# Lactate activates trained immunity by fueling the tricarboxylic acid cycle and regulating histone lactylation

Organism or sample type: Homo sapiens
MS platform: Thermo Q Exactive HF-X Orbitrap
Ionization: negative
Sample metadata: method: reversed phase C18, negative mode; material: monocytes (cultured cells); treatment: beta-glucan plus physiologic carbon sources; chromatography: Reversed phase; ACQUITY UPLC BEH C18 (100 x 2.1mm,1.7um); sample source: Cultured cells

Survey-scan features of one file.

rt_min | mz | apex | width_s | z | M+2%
9.85 | 338.2701 | 2.1e4 | 4 | - | -
9.85 | 655.5349 | 2.0e4 | 3 | - | -
9.85 | 345.2828 | 1.5e4 | 7 | - | -
9.85 | 948.5987 | 1.4e4 | 6 | - | -
9.85 | 391.3031 | 1.1e4 | 4 | - | -
9.86 | 405.2676 | 2.0e5 | 9 | 1 | -
9.86 | 115.9208 | 1.5e5 | 5 | - | -
9.86 | 535.3030 | 8.7e4 | 3 | - | -
9.86 | 421.2988 | 3.7e4 | 6 | 1 | -
9.86 | 359.2624 | 3.4e4 | 10 | 1 | -
9.86 | 464.2778 | 2.8e4 | 6 | - | -
9.86 | 572.2995 | 1.9e4 | 4 | - | -
9.86 | 168.9895 | 1.7e4 | 61 | - | -
9.86 | 421.2796 | 1.6e4 | 9 | - | -
9.86 | 591.3516 | 9.9e3 | 4 | - | -
9.86 | 445.2597 | 9.7e3 | 7 | - | -
9.87 | 489.2769 | 1.8e5 | 3 | 1 | -
9.87 | 350.2454 | 3.4e4 | 49 | - | -
9.87 | 375.2574 | 2.4e4 | 7 | - | -
9.87 | 423.2516 | 2.1e4 | 3 | - | -
9.87 | 407.2834 | 1.9e4 | 8 | - | -
9.87 | 681.2985 | 1.2e4 | 3 | - | -
9.88 | 100.9336 | 2.0e5 | 2 | - | -
9.88 | 377.2614 | 8.8e4 | 6 | - | -
9.88 | 552.3295 | 3.6e4 | 4 | - | -
9.88 | 608.3179 | 3.5e4 | 4 | 1 | -
9.88 | 377.2318 | 1.8e4 | 3 | - | -
9.88 | 625.4520 | 1.3e4 | 8 | - | -
9.88 | 768.5582 | 1.2e4 | 9 | - | -
9.88 | 457.2551 | 1.2e4 | 8 | - | -
9.89 | 416.2803 | 1.1e5 | 3 | 1 | -
9.89 | 700.5310 | 6.8e4 | 10 | 1 | -
9.89 | 682.3358 | 2.7e4 | 2 | - | -
9.89 | 363.2575 | 2.6e4 | 26 | - | -
9.89 | 480.3090 | 2.5e4 | 4 | - | -
9.89 | 377.3132 | 2.2e4 | 4 | - | -
9.89 | 391.2252 | 2.2e4 | 2 | - | -
9.89 | 833.6129 | 1.9e4 | 6 | - | -
9.89 | 419.3192 | 1.8e4 | 9 | - | -
9.89 | 382.1451 | 1.4e4 | 3 | - | -
9.89 | 655.4225 | 1.2e4 | 2 | - | -
9.89 | 361.1636 | 1.2e4 | 5 | - | -
9.89 | 427.2189 | 1.1e4 | 9 | - | -
9.89 | 376.2527 | 1.0e4 | 5 | - | -
9.89 | 179.0350 | 1.0e4 | 8 | - | -
9.90 | 379.2774 | 2.1e5 | 10 | - | -
9.90 | 585.4921 | 1.5e5 | 3 | 1 | -
9.90 | 377.2581 | 1.1e5 | 18 | - | -
9.90 | 321.2048 | 8.8e4 | 3 | 1 | -
9.90 | 564.3447 | 8.5e4 | 3 | 1 | -
9.90 | 393.2851 | 4.6e4 | 25 | - | -
9.90 | 299.2227 | 3.0e4 | 3 | - | -
9.90 | 599.5076 | 2.8e4 | 3 | 1 | -
9.90 | 584.3208 | 2.4e4 | 4 | 1 | -
9.90 | 457.2461 | 2.3e4 | 9 | - | -
9.90 | 97.8238 | 2.0e4 | 9 | - | -
9.90 | 105.0193 | 2.0e4 | 52 | - | -
9.90 | 467.2772 | 1.8e4 | 3 | - | -
9.90 | 414.2679 | 1.7e4 | 3 | - | -
9.90 | 351.2904 | 1.6e4 | 3 | - | -
9.90 | 377.2979 | 1.5e4 | 6 | - | -
9.90 | 378.2918 | 1.3e4 | 4 | - | -
9.90 | 329.2486 | 1.2e4 | 45 | - | -
9.90 | 295.1824 | 1.2e4 | 11 | - | -
9.90 | 435.2782 | 1.1e4 | 8 | - | -
9.90 | 658.3370 | 1.1e4 | 7 | - | -
9.90 | 391.2736 | 1.0e4 | 3 | - | -
9.90 | 375.2749 | 9.8e3 | 6 | - | -
9.91 | 487.2824 | 1.9e5 | 3 | 1 | -
9.91 | 352.2855 | 8.6e4 | 4 | - | -
9.91 | 481.3318 | 6.7e4 | 3 | 1 | -
9.91 | 585.3044 | 4.6e4 | 3 | - | -
9.91 | 623.3214 | 2.1e4 | 3 | - | -
9.91 | 483.2812 | 1.7e4 | 6 | - | -
9.91 | 389.1921 | 9.6e3 | 3 | - | -
9.93 | 239.0596 | 5.5e4 | 3 | - | -
9.93 | 393.2934 | 3.4e4 | 9 | - | -
9.93 | 313.2382 | 1.7e4 | 3 | - | -
9.93 | 394.2627 | 1.4e4 | 7 | - | -
9.94 | 325.2749 | 1.9e5 | 3 | 1 | 70
9.95 | 502.2931 | 1.0e5 | 4 | - | -
9.95 | 497.2874 | 8.5e4 | 2 | - | -
9.95 | 449.2667 | 4.4e4 | 2 | - | -
9.95 | 87.7316 | 2.3e4 | 4 | - | -
9.96 | 677.4578 | 1.6e5 | 3 | 1 | -
9.96 | 315.2339 | 1.1e5 | 5 | 1 | -
9.96 | 325.6103 | 4.2e4 | 4 | - | -
9.96 | 249.1858 | 3.7e4 | 3 | - | -
9.96 | 231.9315 | 3.4e4 | 2 | - | -
9.96 | 82.3120 | 3.4e4 | 4 | - | -
9.97 | 82.0612 | 2.3e5 | 4 | - | -
9.97 | 673.5254 | 2.3e5 | 5 | 1 | -
9.97 | 297.2435 | 2.2e5 | 4 | - | -
9.97 | 191.1806 | 1.4e5 | 3 | - | -
9.97 | 445.2722 | 1.3e5 | 2 | - | -
9.97 | 208.9770 | 7.9e4 | 2 | - | -
9.97 | 229.1959 | 7.8e4 | 3 | - | -
9.97 | 373.2383 | 7.8e4 | 4 | - | -
9.97 | 327.6610 | 7.2e4 | 3 | - | -
9.97 | 82.3113 | 6.9e4 | 4 | - | -
9.97 | 737.4860 | 6.5e4 | 3 | - | -
9.97 | 73.2806 | 5.8e4 | 4 | - | -
9.97 | 376.9272 | 5.8e4 | 10 | - | -
9.97 | 328.8665 | 5.7e4 | 3 | - | -
9.97 | 427.1583 | 3.9e4 | 4 | - | -
9.97 | 144.9648 | 3.7e4 | 32 | - | -
9.97 | 209.0665 | 2.5e4 | 4 | - | -
9.98 | 325.6047 | 1.9e5 | 4 | - | -
9.98 | 328.8734 | 1.9e5 | 2 | - | -
9.98 | 590.3462 | 1.4e5 | 5 | 1 | -
9.98 | 822.5675 | 1.1e5 | 2 | - | -
9.98 | 327.6340 | 1.0e5 | 3 | - | -
9.98 | 118.0511 | 3.3e4 | 4 | - | -
9.98 | 974.7767 | 2.6e4 | 4 | - | -
9.99 | 326.8302 | 1.6e5 | 5 | - | -
10.00 | 480.3089 | 1.2e5 | 3 | - | -
10.00 | 303.7968 | 7.7e4 | 9 | - | -
10.00 | 78.7243 | 6.7e4 | 2 | - | -
10.00 | 282.2517 | 3.2e4 | 6 | - | -
10.00 | 610.3375 | 2.6e4 | 3 | - | -
10.01 | 631.4747 | 2.0e5 | 3 | 1 | -
10.01 | 306.2413 | 1.3e5 | 3 | - | -
10.01 | 798.5677 | 1.2e5 | 3 | 1 | -
10.01 | 303.5945 | 1.1e5 | 2 | - | -
10.01 | 447.2747 | 7.8e4 | 3 | - | -
10.01 | 171.0664 | 2.5e4 | 6 | - | -
10.02 | 301.7804 | 1.3e5 | 2 | - | -
10.02 | 304.6947 | 1.2e5 | 3 | - | -
10.02 | 76.0611 | 1.1e5 | 3 | - | -
10.02 | 259.2427 | 5.7e4 | 3 | - | -
10.03 | 649.5239 | 2.0e5 | 3 | 1 | -
10.03 | 241.2172 | 8.0e4 | 3 | - | -
10.03 | 76.3112 | 4.1e4 | 3 | - | -
10.03 | 302.8735 | 1.8e5 | 3 | 3 | -
10.03 | 303.5902 | 1.4e5 | 2 | - | -
10.03 | 339.2095 | 1.3e5 | 2 | - | -
10.03 | 70.6139 | 2.9e4 | 2 | - | -
10.04 | 130.9443 | 1.2e5 | 6 | - | -
10.04 | 788.5840 | 1.1e5 | 11 | 1 | -
10.04 | 72.7171 | 1.0e5 | 2 | - | -
10.04 | 381.2595 | 1.0e5 | 4 | - | -
10.04 | 265.1475 | 7.0e4 | 5 | - | -
10.04 | 421.2796 | 6.4e4 | 4 | - | -
10.04 | 297.1530 | 6.1e4 | 4 | - | -
10.04 | 161.0457 | 5.7e4 | 319 | - | -
10.04 | 231.9315 | 5.7e4 | 5 | - | -
10.04 | 186.1136 | 4.7e4 | 7 | - | -
10.04 | 394.2630 | 4.1e4 | 8 | - | -
10.05 | 323.2591 | 2.1e5 | 3 | - | -
10.05 | 405.3038 | 2.0e5 | 5 | 1 | -
10.05 | 325.1839 | 1.9e5 | 3 | - | -
10.05 | 419.2564 | 1.6e5 | 2 | - | -
10.05 | 339.2001 | 1.3e5 | 5 | 1 | -
10.05 | 723.4989 | 1.3e5 | 4 | 1 | -
10.05 | 303.7998 | 1.2e5 | 9 | - | -
10.05 | 409.2446 | 1.1e5 | 3 | - | -
10.05 | 583.4740 | 9.7e4 | 3 | - | -
10.05 | 122.9070 | 9.4e4 | 5 | - | -
10.05 | 315.2092 | 9.0e4 | 3 | - | -
10.05 | 128.0354 | 8.6e4 | 175 | - | -
10.05 | 748.5320 | 7.5e4 | 10 | 1 | -
10.05 | 96.9601 | 7.3e4 | 3 | - | -
10.05 | 94.5706 | 5.7e4 | 4 | - | -
10.05 | 608.3561 | 5.3e4 | 3 | - | -
10.05 | 631.5345 | 5.1e4 | 3 | - | -
10.05 | 154.9332 | 5.1e4 | 4 | - | -
10.05 | 773.5154 | 4.8e4 | 5 | - | -
10.05 | 178.0510 | 4.3e4 | 14 | - | -
10.05 | 445.2209 | 4.3e4 | 7 | - | -
10.05 | 277.2174 | 3.9e4 | 7 | - | -
10.05 | 790.5417 | 2.9e4 | 9 | - | -
10.05 | 70.3112 | 2.5e4 | 3 | - | -
10.06 | 691.5392 | 2.4e5 | 4 | 1 | 17
10.06 | 168.9489 | 2.1e5 | 5 | - | -
10.06 | 278.9151 | 2.1e5 | 4 | 3 | -
10.06 | 311.1684 | 1.6e5 | 4 | 1 | -
10.06 | 489.2979 | 1.5e5 | 3 | - | -
10.06 | 279.5486 | 1.5e5 | 4 | - | -
10.06 | 277.9491 | 1.1e5 | 2 | - | -
10.06 | 280.5253 | 1.1e5 | 2 | - | -
10.06 | 70.0609 | 9.4e4 | 4 | - | -
10.06 | 94.3208 | 9.2e4 | 4 | - | -
10.06 | 101.9338 | 8.8e4 | 5 | - | -
10.06 | 423.2601 | 8.4e4 | 3 | - | -
10.06 | 282.2395 | 7.3e4 | 2 | - | -
10.06 | 379.1581 | 6.5e4 | 4 | - | -
10.06 | 856.6109 | 6.3e4 | 19 | 1 | -
10.06 | 359.2625 | 6.2e4 | 21 | - | -
10.06 | 331.2670 | 5.8e4 | 2 | - | -
10.06 | 80.6872 | 4.9e4 | 3 | - | -
10.06 | 764.5841 | 4.5e4 | 6 | - | -
10.06 | 406.2713 | 4.2e4 | 42 | - | -
10.06 | 201.1132 | 3.8e4 | 5 | - | -
10.06 | 280.5199 | 3.5e4 | 3 | - | -
10.06 | 483.2808 | 3.4e4 | 6 | - | -
10.06 | 94.9904 | 3.2e4 | 4 | - | -
10.06 | 119.5754 | 3.1e4 | 2 | - | -
10.06 | 171.1028 | 2.7e4 | 4 | - | -
10.06 | 277.1808 | 2.5e4 | 22 | - | -
10.07 | 449.3121 | 1.1e5 | 89 | - | -
